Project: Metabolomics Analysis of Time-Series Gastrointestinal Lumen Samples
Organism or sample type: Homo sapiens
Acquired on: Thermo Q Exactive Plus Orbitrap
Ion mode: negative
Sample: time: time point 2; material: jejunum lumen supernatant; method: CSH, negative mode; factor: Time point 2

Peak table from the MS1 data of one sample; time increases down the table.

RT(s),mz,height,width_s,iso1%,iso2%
352,440.9959,5.5e4,3,-,-
352,418.9114,1.1e5,14,-,-
352,268.9002,5.4e4,3,-,-
353,469.2643,2.0e5,3,-,-
353,148.1116,1.6e5,3,-,-
353,215.0812,1.1e5,5,-,-
354,595.5406,1.3e5,3,-,-
354,212.1061,8.4e4,2,-,-
354,336.9632,9.1e4,2,-,-
355,571.4960,1.9e5,4,-,-
355,212.0393,1.0e5,7,-,-
355,395.3878,1.4e5,4,-,-
355,218.9625,6.0e4,4,-,-
355,119.9454,1.0e5,6,-,-
355,137.0259,1.3e5,2,-,-
355,212.1115,5.9e4,3,-,-
356,212.0993,2.0e5,8,-,-
356,242.9845,6.4e4,5,-,-
356,213.0889,1.9e5,5,-,-
356,116.9709,1.9e5,8,-,-
356,226.0898,1.1e5,13,-,-
356,215.0805,7.4e4,6,-,-
356,291.0428,5.5e4,6,-,-
357,264.0158,6.0e4,3,-,-
357,211.0660,5.9e4,4,-,-
358,212.9257,3.2e5,3,-,-
358,233.9230,1.8e5,3,-,-
358,414.8860,1.3e5,2,-,-
358,288.9078,2.3e5,4,-,-
358,236.9704,5.6e4,4,-,-
359,508.3479,1.2e5,3,-,-
359,141.0122,9.7e4,4,-,-
359,213.0216,1.5e5,7,-,-
359,156.9794,1.3e5,2,-,-
359,619.4594,6.5e4,3,-,-
359,129.0905,6.3e4,7,-,-
359,141.0458,5.4e4,51,-,-
360,710.5013,2.2e5,5,-,-
360,358.9450,1.3e5,3,-,-
360,269.2477,1.1e5,2,-,-
360,227.2006,6.5e4,9,-,-
360,116.0238,6.5e4,9,-,-
360,391.2722,7.5e4,48,-,-
361,143.1062,3.0e5,47,-,-
361,344.1343,2.5e5,6,-,-
361,166.0315,2.0e5,16,-,-
361,393.2942,1.8e5,6,-,-
361,634.5508,1.2e5,4,-,-
361,344.9781,8.8e4,15,-,-
361,366.9923,5.9e4,6,-,-
361,293.1747,3.3e5,6,15,-
361,593.5246,2.4e5,3,32,-
361,465.4661,1.9e5,5,-,-
361,298.1289,1.9e5,5,-,-
361,152.6350,1.5e5,3,-,-
361,284.2667,1.3e5,4,-,-
361,624.5186,1.3e5,4,-,-
361,316.9831,6.9e4,11,-,-
361,359.1518,5.7e4,6,-,-
362,211.2255,2.9e5,1,-,-
362,212.0960,2.9e5,5,-,-
362,419.3184,2.8e5,5,-,-
362,212.9268,2.7e5,1,-,-
362,316.1030,1.9e5,5,-,-
362,212.0482,1.9e5,5,-,-
362,577.4128,1.8e5,3,-,-
362,404.8958,1.5e5,2,-,-
362,382.9142,1.3e5,3,-,-
362,434.3370,7.8e4,5,-,-
362,226.0535,7.1e4,4,-,-
362,256.0818,6.9e4,4,-,-
362,157.0854,6.3e4,17,-,-
362,449.3109,3.9e5,6,35,-
362,439.2819,1.5e5,3,-,-
362,378.2748,3.8e5,7,-,-
362,590.4994,2.6e5,5,-,-
362,230.0479,1.9e5,8,-,-
362,711.5040,1.5e5,5,-,-
362,304.2135,1.4e5,3,-,-
362,146.6239,1.3e5,4,-,-
362,383.1735,7.6e4,5,-,-
363,464.3285,3.0e5,6,-,-
363,483.3262,1.8e5,4,-,-
363,336.9631,7.6e4,7,-,-
363,276.9420,6.8e4,9,-,-
363,412.9167,6.6e4,7,-,-
363,140.9846,5.9e4,25,-,-
363,135.0342,2.8e5,13,-,-
363,330.9140,6.1e4,4,-,-
364,232.9782,1.6e5,3,-,-
364,213.1353,1.7e5,25,-,-
364,373.0091,1.6e5,3,-,-
364,119.0234,6.6e4,8,-,-
365,213.1325,1.5e5,6,-,-
365,344.9782,1.1e5,3,-,-
365,374.8932,6.6e4,19,-,-
365,156.9959,5.8e4,5,-,-
365,215.0814,1.1e5,3,-,-
365,115.9191,1.1e5,3,-,-
365,336.9088,1.1e5,8,-,-
366,210.9304,3.7e5,40,-,-
366,142.0033,6.1e4,20,-,-
366,292.8904,2.1e5,14,-,-
366,233.9230,1.8e5,6,-,-
366,118.9679,1.1e5,5,-,-
367,501.4297,1.8e5,4,-,-
367,297.9966,1.4e5,3,-,-
367,212.0994,1.3e5,3,-,-
367,300.9112,6.0e4,8,-,-
368,414.8858,1.3e5,3,-,-
368,213.0888,1.7e5,4,-,-
368,418.9117,1.1e5,3,-,-
368,214.1273,6.6e4,6,-,-
369,116.0239,9.6e4,1,-,-
370,119.9454,6.1e4,4,-,-
370,154.9492,5.7e4,4,-,-
370,269.2481,1.1e5,7,-,-
371,358.9939,1.7e5,12,-,-
371,276.9907,1.4e5,7,-,-
371,440.9963,6.0e4,5,-,-
371,364.8882,9.5e4,6,-,-
372,215.0810,1.3e5,5,-,-
372,404.8957,1.0e5,5,-,-
372,138.0181,6.3e4,26,-,-
372,140.9849,6.1e4,16,-,-
372,264.0155,6.0e4,5,-,-
372,292.9448,1.3e5,2,-,-
372,501.4294,1.3e5,3,-,-
372,334.1055,1.1e5,4,-,-
372,374.8934,5.7e4,9,-,-
373,212.1027,1.3e5,4,-,-
373,215.0810,1.0e5,2,-,-
373,236.9704,7.9e4,12,-,-
373,146.9643,5.7e4,10,-,-
373,211.2252,2.6e5,2,-,-
373,213.0166,1.2e5,1,-,-
374,336.9629,8.0e4,6,-,-
374,212.0364,7.5e4,3,-,-
374,358.9450,5.8e4,7,-,-
374,440.9961,5.8e4,6,-,-
374,212.0456,1.6e5,5,-,-
375,116.9709,1.9e5,14,-,-
375,226.0898,1.3e5,14,-,-
375,212.0484,1.6e5,7,-,-
376,311.1676,2.0e5,7,-,-
376,141.0459,5.8e4,28,-,-
376,209.9334,6.1e4,9,-,-
376,322.8928,5.7e4,3,-,-
376,331.2661,2.8e5,9,-,-
376,155.9454,1.8e5,7,-,-
376,213.1326,1.7e5,13,-,-
376,439.2819,1.6e5,5,-,-
376,316.1030,1.2e5,3,-,-
377,212.9262,3.2e5,5,-,-
377,212.0959,2.4e5,8,-,-
377,325.1831,1.9e5,5,-,-
377,213.0888,1.8e5,4,-,-
377,232.9782,1.7e5,11,-,-
377,776.4955,6.7e4,3,-,-
377,316.9830,6.2e4,13,-,-
377,264.0156,5.4e4,6,-,-
377,445.2200,3.1e5,13,20,-
377,801.5439,2.7e5,4,-,-
377,449.3109,2.4e5,6,19,-
377,220.0189,1.9e5,5,-,-
378,135.0342,2.9e5,7,-,-
378,173.9560,2.4e5,6,-,-
378,298.1289,1.5e5,3,-,-
378,391.2721,6.5e4,9,-,-
378,288.9077,2.4e5,12,-,-
378,483.3260,2.0e5,5,25,-
378,156.9418,1.9e5,6,-,-
378,344.1344,1.8e5,4,-,-
378,482.3316,1.5e5,5,-,-
378,394.2614,1.5e5,6,-,-
378,334.1054,1.4e5,6,-,-
378,196.0236,1.0e5,4,-,-
379,447.2168,1.6e5,5,-,-
379,370.2425,1.6e5,4,-,-
379,882.5431,1.6e5,3,-,-
379,268.9002,1.1e5,8,-,-
379,297.1520,5.9e4,6,-,-
379,286.9109,3.9e5,47,-,-
379,368.2458,3.5e5,8,-,-
379,176.9479,2.8e5,26,-,-
379,492.3604,1.8e5,2,-,-
379,786.5249,1.6e5,3,-,-
379,508.3475,1.1e5,3,-,-
379,409.2433,6.5e4,15,-,-
379,211.0659,6.3e4,7,-,-
379,215.0809,6.2e4,3,-,-
379,269.2477,6.1e4,5,-,-
379,157.0855,5.5e4,19,-,-
379,393.2832,2.9e5,5,-,-
379,469.2642,2.1e5,18,-,-
379,116.9269,1.3e5,8,-,-
379,242.9843,1.2e5,6,-,-
379,240.9445,1.2e5,6,-,-
379,868.5276,6.2e4,3,-,-
379,292.9451,6.1e4,3,-,-
